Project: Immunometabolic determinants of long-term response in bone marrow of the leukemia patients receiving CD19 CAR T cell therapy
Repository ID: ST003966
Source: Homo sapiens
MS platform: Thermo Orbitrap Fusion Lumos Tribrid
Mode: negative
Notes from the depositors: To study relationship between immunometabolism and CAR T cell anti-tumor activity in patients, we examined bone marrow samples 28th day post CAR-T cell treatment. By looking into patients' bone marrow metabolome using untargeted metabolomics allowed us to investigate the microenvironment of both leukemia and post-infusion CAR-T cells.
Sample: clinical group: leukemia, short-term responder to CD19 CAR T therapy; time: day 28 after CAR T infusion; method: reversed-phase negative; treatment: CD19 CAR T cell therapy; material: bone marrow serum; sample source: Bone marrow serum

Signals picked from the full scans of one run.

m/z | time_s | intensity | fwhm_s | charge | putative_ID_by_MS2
220.814 | 87 | 1.8e6 | 4 | - |
218.817 | 87 | 1.8e6 | 4 | - |
257.819 | 87 | 1.5e6 | 5 | - |
255.822 | 87 | 1.4e6 | 6 | - |
235.926 | 87 | 1.3e6 | 5 | 1 |
224.980 | 88 | 2.2e6 | 2 | 1 |
167.021 | 89 | 3.2e8 | 3 | 1 | C5H3N4O3-
335.050 | 89 | 1.7e8 | 2 | 1 | C10H7N8O6-
357.031 | 89 | 2.9e7 | 2 | 1 | C10H6N8NaO6-
266.946 | 89 | 5.0e6 | 3 | - |
168.018 | 89 | 4.0e6 | 3 | 1 |
547.042 | 89 | 2.7e6 | 2 | 1 |
525.060 | 89 | 1.3e6 | 2 | - |
391.001 | 90 | 6.8e6 | 2 | 1 |
183.016 | 90 | 3.1e6 | 6 | 1 | C5H3N4O4-
116.929 | 90 | 2.0e6 | 3 | - |
477.993 | 90 | 1.7e6 | 2 | - |
313.043 | 90 | 1.5e6 | 2 | - |
135.031 | 90 | 7.1e6 | 2 | 1 |
145.014 | 90 | 3.8e6 | 4 | 1 | C5H5O5-
279.035 | 90 | 3.0e6 | 2 | 1 |
399.996 | 90 | 1.7e6 | 2 | 1 |
201.038 | 91 | 6.9e6 | 4 | 1 | C6H10NaO6-
231.968 | 91 | 6.2e6 | 3 | 1 |
313.005 | 91 | 4.5e6 | 3 | 1 |
243.968 | 91 | 2.5e6 | 3 | 1 |
242.979 | 91 | 1.4e6 | 4 | - |
268.978 | 91 | 3.4e6 | 4 | 1 |
213.889 | 91 | 3.0e6 | 3 | - |
334.987 | 91 | 2.8e6 | 4 | 1 |
215.886 | 91 | 1.9e6 | 3 | - |
157.863 | 91 | 1.7e6 | 4 | - |
197.808 | 92 | 6.9e6 | 4 | 1 |
195.811 | 92 | 5.6e6 | 4 | - |
146.983 | 92 | 1.8e6 | 4 | - |
257.819 | 92 | 1.7e6 | 4 | - |
157.012 | 92 | 1.7e6 | 5 | 1 |
255.822 | 92 | 1.7e6 | 4 | - |
116.929 | 93 | 4.1e6 | 80 | - |
328.993 | 94 | 1.5e6 | 4 | 1 |
283.933 | 94 | 1.6e6 | 6 | 1 |
413.079 | 95 | 4.8e6 | 5 | 1 |
113.021 | 95 | 1.8e6 | 4 | - |
435.061 | 95 | 1.5e6 | 5 | 1 |
195.045 | 97 | 8.0e7 | 5 | 1 |
191.020 | 97 | 2.9e7 | 5 | 1 |
151.026 | 97 | 1.2e7 | 2 | 1 |
409.054 | 97 | 3.2e6 | 5 | 1 |
194.039 | 97 | 2.6e6 | 5 | - |
293.962 | 97 | 2.4e6 | 6 | - |
114.028 | 97 | 2.1e6 | 5 | 1 |
444.009 | 97 | 2.1e6 | 5 | 1 |
111.009 | 97 | 1.8e6 | 5 | - |
435.014 | 97 | 1.7e6 | 5 | 1 |
439.984 | 97 | 1.5e6 | 5 | 1 |
305.018 | 97 | 1.4e6 | 2 | 1 |
256.972 | 97 | 1.3e6 | 5 | - |
128.035 | 100 | 3.1e7 | 2 | 1 |
243.062 | 100 | 1.3e7 | 3 | 1 |
279.039 | 100 | 8.4e6 | 3 | 1 |
357.055 | 100 | 4.9e6 | 2 | 1 |
180.067 | 100 | 4.8e6 | 2 | 1 |
372.105 | 100 | 4.7e6 | 2 | 1 |
289.068 | 100 | 2.7e6 | 3 | 1 |
383.122 | 100 | 2.2e6 | 2 | 1 | Tyrosine, C9H11NO3 [2M+Na-2H]-
429.030 | 100 | 1.5e6 | 3 | 1 |
248.054 | 100 | 1.3e6 | 3 | 1 | C10H11NNaO5-
112.986 | 101 | 1.4e8 | 6 | 1 |
226.979 | 101 | 4.0e6 | 4 | - |
248.960 | 101 | 3.3e6 | 5 | 1 |
273.827 | 103 | 1.4e6 | 6 | 1 |
198.936 | 104 | 3.8e6 | 8 | - |
235.926 | 104 | 1.6e6 | 6 | 1 |
112.990 | 104 | 1.3e6 | 6 | - |
320.063 | 106 | 1.6e6 | 4 | 1 |
112.986 | 106 | 6.5e7 | 3 | - |
121.045 | 106 | 2.8e7 | 2 | - |
197.808 | 106 | 5.7e6 | 7 | 1 |
195.811 | 106 | 4.7e6 | 7 | 1 |
281.886 | 108 | 5.0e6 | 4 | 1 |
245.909 | 108 | 2.9e6 | 5 | 1 |
228.977 | 108 | 2.7e6 | 6 | 1 |
327.005 | 108 | 2.2e6 | 4 | 1 |
285.880 | 108 | 1.6e6 | 4 | 1 |
121.044 | 108 | 1.2e8 | 3 | 1 |
265.078 | 108 | 1.0e7 | 3 | 1 |
296.008 | 108 | 4.5e6 | 3 | - |
305.023 | 108 | 3.9e6 | 3 | 1 |
240.994 | 109 | 2.5e6 | 5 | 1 |
120.039 | 109 | 2.3e6 | 3 | - |
117.019 | 110 | 2.6e6 | 3 | 1 |
284.025 | 112 | 2.0e6 | 4 | 1 |
197.808 | 117 | 3.6e6 | 6 | - |
195.811 | 117 | 3.0e6 | 6 | 1 |
199.805 | 117 | 1.7e6 | 6 | 1 |
284.025 | 125 | 3.9e6 | 5 | 1 |
289.982 | 125 | 1.4e6 | 5 | 1 |
195.811 | 130 | 1.4e6 | 18 | - |
197.808 | 133 | 1.8e6 | 10 | - |
267.073 | 136 | 1.4e6 | 5 | 1 |
112.986 | 137 | 2.8e6 | 3 | - |
112.986 | 141 | 2.9e6 | 2 | - |
210.973 | 156 | 2.0e6 | 6 | 1 |
171.028 | 156 | 1.3e6 | 6 | 1 |
112.986 | 227 | 2.6e6 | 2 | - |
115.040 | 241 | 1.8e6 | 12 | 1 |
319.013 | 251 | 3.2e6 | 8 | 1 |
318.010 | 252 | 2.0e6 | 8 | - |
165.075 | 252 | 1.3e6 | 7 | 1 |
172.937 | 291 | 1.4e6 | 219 | - |
170.942 | 293 | 1.7e6 | 219 | 1 |
198.936 | 304 | 9.7e6 | 256 | - |
587.126 | 308 | 1.5e6 | 3 | 1 |
218.103 | 333 | 3.2e6 | 2 | 1 | pantothenic acid, C9H17NO5 [M-H]-
117.056 | 341 | 1.4e6 | 2 | - | C5H9O3-
112.986 | 341 | 3.1e6 | 2 | - |
117.056 | 344 | 1.3e7 | 3 | 1 | C5H9O3-
203.082 | 346 | 2.2e7 | 2 | 1 |
470.669 | 346 | 5.7e6 | 2 | 2 |
429.154 | 346 | 5.6e6 | 2 | 1 | C22H22N4NaO4-
942.344 | 346 | 4.7e6 | 3 | 1 |
357.021 | 346 | 4.2e6 | 3 | 1 |
271.070 | 346 | 4.0e6 | 3 | 1 | C12H12N2NaO4-
515.105 | 346 | 2.8e6 | 2 | 1 |
407.173 | 346 | 1.8e6 | 2 | 1 | C22H23N4O4-
673.190 | 346 | 1.8e6 | 2 | 1 |
481.660 | 346 | 1.3e6 | 2 | 2 |
179.058 | 352 | 1.3e6 | 2 | 1 |
181.051 | 353 | 3.6e6 | 3 | 1 |
188.986 | 354 | 2.5e6 | 5 | 1 | C6H5O5S-
903.470 | 362 | 3.5e6 | 3 | 1 |
601.778 | 379 | 2.3e7 | 2 | 2 |
112.986 | 379 | 4.0e6 | 65 | - |
612.768 | 379 | 3.2e6 | 2 | 2 |
1204.560 | 379 | 2.2e6 | 2 | 1 |
673.804 | 380 | 8.4e6 | 2 | 2 |
172.991 | 380 | 4.7e6 | 4 | 1 |
1018.496 | 380 | 4.7e6 | 2 | 1 |
630.288 | 380 | 3.1e6 | 2 | 2 |
766.836 | 380 | 1.8e6 | 3 | 2 |
178.051 | 382 | 4.5e6 | 2 | 1 | C9H8NO3-
129.056 | 383 | 2.5e7 | 4 | 1 | C6H9O3-
197.043 | 383 | 1.6e6 | 4 | 1 |
282.994 | 383 | 1.4e6 | 4 | 1 |
731.318 | 384 | 4.3e7 | 2 | 2 |
742.308 | 384 | 5.6e6 | 2 | 2 |
762.281 | 384 | 2.1e6 | 2 | 2 |
757.773 | 384 | 1.3e6 | 2 | 2 |
263.104 | 386 | 1.8e7 | 2 | 1 | Phenylacetylglutamine, C13H16N2O4 [M-H]-
331.091 | 386 | 1.3e6 | 2 | 1 | C13H16N2O4 [M-H+HCOONa]-
397.172 | 389 | 1.3e6 | 2 | 1 |
806.819 | 390 | 1.9e7 | 2 | 2 |
817.810 | 390 | 2.2e6 | 2 | 2 |
771.300 | 392 | 2.5e6 | 3 | 2 |
757.831 | 394 | 1.8e6 | 3 | 2 |
129.056 | 396 | 4.3e7 | 3 | 1 | C6H9O3-
544.203 | 396 | 3.1e6 | 2 | 2 |
197.043 | 396 | 2.2e6 | 4 | 1 |
281.101 | 396 | 2.1e6 | 3 | 1 |
282.994 | 396 | 1.7e6 | 4 | 1 |
1089.414 | 396 | 1.4e6 | 3 | 1 |
212.002 | 399 | 2.3e7 | 4 | 1 | C8H6NO4S-
311.140 | 400 | 1.7e6 | 2 | 1 | C18H19N2O3-
653.267 | 405 | 3.0e6 | 2 | 2 |
112.986 | 407 | 3.8e6 | 3 | - |
283.082 | 411 | 1.6e6 | 2 | 1 | P-cresol glucuronide, C13H16O7 [M-H]-
173.082 | 411 | 1.5e6 | 3 | 1 |
759.369 | 413 | 2.1e6 | 2 | 1 | C35H51N8O11-
235.926 | 414 | 3.3e6 | 191 | - |
174.956 | 414 | 2.1e6 | 95 | - |
317.114 | 420 | 1.6e6 | 2 | 1 |
661.254 | 422 | 1.5e7 | 3 | 2 |
255.087 | 422 | 5.0e6 | 2 | 1 | C12H15O6-
672.245 | 422 | 1.9e6 | 2 | 2 |
204.067 | 425 | 3.3e6 | 4 | 1 | C11H10NO3-
696.773 | 426 | 1.5e8 | 2 | 2 |
707.762 | 426 | 1.5e7 | 2 | 2 |
351.111 | 426 | 5.1e6 | 2 | 2 |
1394.549 | 426 | 4.8e6 | 2 | 1 |
723.228 | 426 | 3.8e6 | 2 | 2 |
718.754 | 426 | 2.3e6 | 2 | 2 |
715.746 | 426 | 1.9e6 | 2 | 2 |
171.066 | 426 | 1.8e6 | 4 | 1 | C8H11O4-
727.736 | 426 | 1.3e6 | 3 | 2 |
317.114 | 429 | 1.3e6 | 3 | 1 |
203.002 | 431 | 3.6e6 | 3 | 1 | C7H7O5S-
617.738 | 433 | 3.4e7 | 3 | 2 |
1236.481 | 433 | 5.1e6 | 3 | 1 |
628.729 | 433 | 4.1e6 | 3 | 2 |
648.702 | 433 | 1.3e6 | 2 | 2 |
682.696 | 434 | 1.9e6 | 39 | - |
187.098 | 437 | 4.1e6 | 3 | 1 | C9H15O4-
325.096 | 440 | 2.4e6 | 4 | 1 | C12H21O8S-
187.007 | 441 | 2.5e8 | 4 | 1 | C7H7O4S-
397.003 | 441 | 6.7e6 | 4 | 1 | C14H14NaO8S2-
107.050 | 441 | 3.9e6 | 4 | 1 | C7H7O-
254.994 | 441 | 1.4e6 | 5 | 1 |
541.266 | 443 | 3.0e6 | 3 | 1 | C27H41O11-
369.156 | 443 | 2.1e6 | 2 | 1 | C18H25O8-
495.224 | 449 | 4.5e6 | 2 | 1 | C25H35O10-
539.250 | 450 | 3.1e6 | 3 | 1 | C27H39O11-
385.169 | 453 | 2.2e6 | 5 | 1 |
462.177 | 455 | 1.1e7 | 2 | 1 | C23H28NO9-
525.271 | 457 | 1.8e6 | 2 | 1 | C27H41O10-
201.113 | 462 | 2.0e6 | 3 | 1 | C10H17O4-
464.302 | 464 | 2.3e6 | 2 | 1 |
583.256 | 470 | 2.4e7 | 2 | 1 |
605.239 | 470 | 2.0e6 | 2 | 1 |
253.135 | 474 | 1.5e6 | 3 | 1 |
488.193 | 475 | 1.4e6 | 2 | 1 |
259.001 | 478 | 1.3e6 | 55 | 1 |
288.619 | 480 | 1.1e7 | 74 | 2 |
613.360 | 491 | 3.2e6 | 3 | 1 |
242.176 | 491 | 7.1e6 | 2 | 1 | C13H24NO3-
383.153 | 493 | 6.5e6 | 4 | 1 |
353.161 | 494 | 3.1e7 | 2 | 1 | C18H25O7-
421.148 | 494 | 1.9e6 | 2 | - | C19H26NaO9-
567.318 | 494 | 1.4e6 | 3 | 1 |
245.049 | 496 | 6.4e6 | 4 | 1 | C10H13O5S-
279.007 | 496 | 1.8e6 | 5 | 1 |
511.291 | 497 | 8.9e6 | 2 | 1 | C27H43O9-
464.302 | 498 | 5.9e6 | 2 | 1 |
448.307 | 499 | 4.9e6 | 2 | 1 |
224.062 | 499 | 2.9e6 | 35 | - |
239.093 | 501 | 1.7e7 | 2 | 1 | C12H15O5-
246.981 | 501 | 4.1e6 | 5 | 1 |
195.103 | 501 | 2.6e6 | 2 | - | C11H15O3-
875.355 | 503 | 1.5e7 | 2 | 1 |
627.376 | 503 | 1.9e6 | 4 | 1 |
229.145 | 503 | 1.8e6 | 2 | - |
539.250 | 504 | 1.6e6 | 3 | 1 | C27H39O11-
264.991 | 505 | 3.1e6 | 5 | 1 |
465.250 | 507 | 1.3e6 | 5 | 1 | C25H37O8-
296.998 | 507 | 2.9e6 | 4 | - |
566.346 | 509 | 7.7e6 | 62 | - | LPC 18:1, C26H52NO7P [M+HCOO]-
497.276 | 510 | 1.8e6 | 2 | - | C26H41O9-
581.241 | 510 | 5.2e6 | 2 | 1 |
567.350 | 510 | 2.2e6 | 62 | - |
509.276 | 511 | 1.8e6 | 3 | 1 | C27H41O9-
540.331 | 513 | 1.2e7 | 64 | 1 |
506.325 | 513 | 2.0e6 | 63 | - |
278.988 | 513 | 1.3e6 | 5 | - |
207.103 | 515 | 1.7e6 | 3 | - |
528.264 | 516 | 2.0e6 | 6 | 1 |
480.310 | 518 | 3.8e6 | 58 | - | C23H47NO7P-
496.305 | 518 | 1.7e6 | 3 | 1 | C23H47NO8P-
556.325 | 519 | 6.8e6 | 3 | 1 |
240.991 | 519 | 3.1e6 | 3 | - |
193.087 | 519 | 1.3e6 | 3 | - |
291.007 | 519 | 1.9e6 | 42 | - |
567.318 | 520 | 2.1e6 | 3 | 1 |
243.160 | 520 | 2.0e6 | 3 | - | C13H23O4-
385.238 | 521 | 1.3e6 | 2 | - |
256.985 | 522 | 4.5e6 | 3 | - |
258.981 | 523 | 1.5e6 | 5 | - |
283.025 | 524 | 2.4e6 | 2 | - |
305.004 | 524 | 1.5e6 | 32 | - |
253.145 | 524 | 2.0e6 | 3 | - |
209.155 | 524 | 1.7e6 | 2 | - |
356.999 | 526 | 1.6e6 | 45 | - |
557.122 | 527 | 1.9e7 | 3 | 1 |
579.104 | 527 | 2.4e6 | 3 | 1 |
320.998 | 527 | 1.5e6 | 27 | - |
448.307 | 530 | 2.9e7 | 2 | 1 | C26H42NO5-
516.294 | 530 | 1.9e6 | 2 | 1 |
413.201 | 530 | 1.5e7 | 5 | 1 |
314.989 | 530 | 2.4e6 | 3 | - |
274.976 | 532 | 2.6e6 | 3 | - |
323.014 | 534 | 1.9e6 | 55 | - |
448.307 | 536 | 5.5e6 | 2 | 1 |
369.174 | 537 | 8.0e6 | 5 | 1 |
293.176 | 537 | 5.2e6 | 3 | 1 |
207.139 | 537 | 4.7e6 | 5 | 1 |
236.105 | 537 | 1.7e6 | 3 | - |
257.176 | 538 | 1.4e6 | 3 | - |
247.000 | 539 | 1.4e6 | 38 | - |
309.102 | 540 | 4.0e6 | 5 | 1 | C12H21O7S-
311.223 | 540 | 2.5e6 | 2 | - |
267.124 | 541 | 1.5e7 | 2 | 1 | C14H19O5-
374.245 | 541 | 4.4e6 | 2 | 1 |
223.134 | 541 | 1.8e6 | 2 | - |
420.251 | 541 | 1.8e6 | 2 | - |
264.991 | 542 | 1.6e6 | 23 | - |
524.336 | 542 | 1.3e6 | 20 | 1 | C25H51NO8P-
507.224 | 542 | 5.1e6 | 3 | 1 | C26H35O10-
481.281 | 542 | 2.7e6 | 2 | 1 | C26H41O8-
308.998 | 543 | 1.7e6 | 57 | - |
391.285 | 543 | 2.4e6 | 2 | - |
355.020 | 543 | 1.9e6 | 50 | - |
341.004 | 545 | 2.1e6 | 68 | - |
376.226 | 545 | 2.4e6 | 2 | - | C18H35NO5P-
239.129 | 548 | 1.3e6 | 3 | - | C13H19O4-
355.001 | 551 | 1.3e6 | 31 | - |
293.176 | 555 | 2.2e6 | 3 | - | C17H25O4-
313.239 | 555 | 1.9e6 | 3 | 1 | C18H33O4-
194.082 | 556 | 6.0e6 | 2 | - | C10H12NO3-
365.095 | 557 | 1.4e6 | 6 | - |
397.223 | 560 | 1.6e6 | 2 | - | C21H33O7-
554.347 | 563 | 2.3e6 | 14 | 1 |
311.169 | 564 | 4.1e6 | 38 | - | C17H27O3S-
391.285 | 564 | 2.0e6 | 2 | - |
302.176 | 564 | 1.5e6 | 2 | - |
437.291 | 564 | 1.4e6 | 2 | - |
391.285 | 568 | 7.5e6 | 2 | 1 | C24H39O4-
447.276 | 569 | 1.4e6 | 2 | - |
378.241 | 571 | 3.0e6 | 4 | 1 |
285.207 | 571 | 1.4e6 | 3 | - |
498.263 | 571 | 3.9e6 | 2 | - | LPE 20:5, C25H42NO7P [M-H]-
367.111 | 571 | 2.7e6 | 2 | - |
474.263 | 572 | 2.6e6 | 2 | 1 | LPE 18:3, C23H42NO7P [M-H]-
315.254 | 577 | 2.4e6 | 2 | - |
450.263 | 581 | 5.5e6 | 3 | 1 | LPE 16:1, C21H42NO7P [M-H]-
586.316 | 582 | 5.0e6 | 3 | 1 | LPC 20:5, C28H48NO7P [M+HCOO]-
526.294 | 582 | 1.3e6 | 3 | - |
449.255 | 584 | 4.8e6 | 3 | - |
500.279 | 585 | 5.4e6 | 2 | 1 |
239.067 | 585 | 5.0e6 | 2 | - | C10H11N2O5-
311.223 | 586 | 3.4e6 | 3 | 1 |
476.279 | 586 | 7.3e6 | 3 | 1 | LPE 18:2, C23H44NO7P [M-H]-
429.301 | 586 | 4.6e6 | 2 | 1 |
475.307 | 586 | 1.6e6 | 2 | - |
524.278 | 588 | 2.3e7 | 3 | 1 |
512.299 | 588 | 1.4e7 | 4 | 1 | LPC 14:0, C22H46NO7P [M+HCOO]-
452.279 | 588 | 3.9e6 | 4 | 1 |
431.317 | 588 | 1.6e6 | 2 | - |
562.315 | 589 | 3.9e6 | 7 | - | LPC 18:3, C26H48NO7P [M+HCOO]-
500.278 | 591 | 4.9e7 | 3 | 1 |
453.323 | 591 | 2.1e6 | 2 | - |
568.266 | 591 | 1.9e6 | 3 | 1 |
369.090 | 591 | 4.2e6 | 3 | - |
233.155 | 592 | 2.2e6 | 3 | - |
556.326 | 592 | 1.7e6 | 3 | 1 |
323.121 | 592 | 8.7e6 | 2 | 1 |
476.278 | 593 | 9.3e7 | 2 | 1 |
544.266 | 593 | 3.2e6 | 3 | 1 |
576.204 | 593 | 1.8e6 | 2 | 1 |
453.323 | 594 | 2.6e6 | 3 | 1 | C26H45O6-
221.155 | 594 | 1.5e6 | 2 | - |
804.574 | 596 | 7.1e6 | 69 | 1 |
745.552 | 597 | 2.1e6 | 68 | - | SM 34:2;O2, C39H77N2O6P [M+HCOO]-
526.294 | 598 | 6.2e6 | 3 | 1 | LPE 22:5, C27H46NO7P [M-H]-
831.595 | 598 | 3.1e6 | 68 | - |
747.566 | 598 | 2.5e6 | 74 | 1 |
538.315 | 599 | 2.1e7 | 5 | 1 |
478.294 | 599 | 6.4e6 | 5 | 1 | C23H45NO7P-
297.244 | 600 | 1.5e6 | 3 | - |
612.331 | 602 | 6.8e6 | 3 | 1 | LPC 22:6, C30H50NO7P [M+HCOO]-
552.310 | 602 | 1.3e6 | 3 | 1 |
502.294 | 606 | 9.9e6 | 2 | 1 | LPE 20:3, C25H46NO7P [M-H]-
565.334 | 606 | 4.2e6 | 5 | - |
367.158 | 607 | 4.6e7 | 13 | 1 |
526.294 | 608 | 4.9e6 | 3 | 1 | LPE 22:5, C27H46NO7P [M-H]-
588.331 | 609 | 4.0e7 | 4 | 1 | LPC 20:4, C28H50NO7P [M+HCOO]-
528.310 | 609 | 8.8e6 | 4 | 1 | C27H47NO7P-
452.279 | 611 | 2.2e7 | 3 | 1 | LPE 16:0, C21H44NO7P [M-H]-
802.561 | 611 | 2.1e7 | 68 | 1 | C42H80NO8P [M+HCOO]-
826.561 | 611 | 9.7e6 | 64 | 1 | C45H81NO10P-
830.592 | 611 | 6.0e6 | 65 | - | PC 36:2, C44H84NO8P [M+HCOO]-
850.561 | 611 | 3.2e6 | 58 | 1 | PC 38:6, C46H80NO8P [M+HCOO]-
852.575 | 611 | 2.9e6 | 64 | 1 | PC 38:5, C46H82NO8P [M+HCOO]-
742.540 | 611 | 1.8e6 | 64 | - |
800.545 | 611 | 1.5e6 | 64 | 1 | PC 34:3, C42H78NO8P [M+HCOO]-
478.294 | 613 | 2.0e6 | 4 | - | LPE 18:1, C23H46NO7P [M-H]-
250.145 | 614 | 9.6e6 | 2 | 1 |
284.223 | 614 | 1.4e6 | 2 | - |
489.359 | 616 | 2.7e6 | 2 | 1 |
632.319 | 616 | 2.5e6 | 6 | 1 | C28H52NNaO11P-
564.331 | 617 | 1.0e8 | 6 | 1 |
504.310 | 617 | 2.5e7 | 5 | 1 | C25H47NO7P-
1083.664 | 617 | 3.5e6 | 4 | 1 |
554.302 | 617 | 1.9e6 | 6 | 1 |
636.262 | 617 | 1.6e6 | 6 | 1 |
712.262 | 617 | 1.3e6 | 6 | - |
713.262 | 617 | 1.3e6 | 6 | 1 |
526.315 | 618 | 1.6e6 | 7 | 1 |
528.310 | 620 | 2.0e6 | 3 | 1 | LPE 22:4, C27H48NO7P [M-H]-
365.270 | 620 | 4.0e6 | 3 | 1 | C22H37O4-
478.294 | 621 | 2.0e7 | 3 | 1 | LPE 18:1, C23H46NO7P [M-H]-
614.347 | 621 | 1.8e6 | 5 | 1 | LPC 22:5, C30H52NO7P [M+HCOO]-
249.150 | 623 | 1.6e6 | 3 | - | C15H21O3-
311.169 | 624 | 3.9e6 | 34 | 1 | C17H27O3S-
481.354 | 625 | 1.8e6 | 4 | 1 |
436.284 | 626 | 2.9e6 | 4 | 1 | C21H43NO6P-
568.362 | 627 | 2.9e7 | 12 | 1 |
508.341 | 627 | 7.9e6 | 12 | 1 | C25H51NO7P-
365.270 | 628 | 1.7e6 | 3 | - |
833.123 | 631 | 1.3e6 | 5 | - |
514.025 | 632 | 2.0e6 | 6 | - |
835.122 | 632 | 2.0e6 | 5 | 1 |
513.024 | 632 | 1.8e6 | 6 | - |
834.123 | 632 | 1.6e6 | 5 | - |
309.102 | 632 | 4.9e6 | 19 | 1 | C12H21O7S-
433.083 | 632 | 4.2e6 | 5 | 1 |
888.460 | 632 | 2.7e6 | 5 | 1 |
365.095 | 633 | 2.6e8 | 4 | 1 |
1155.219 | 633 | 1.3e7 | 3 | 1 |
1154.220 | 633 | 9.9e6 | 3 | - |
753.180 | 633 | 7.2e6 | 3 | 1 |
1153.220 | 633 | 5.6e6 | 3 | - |
298.943 | 634 | 6.8e6 | 15 | - |
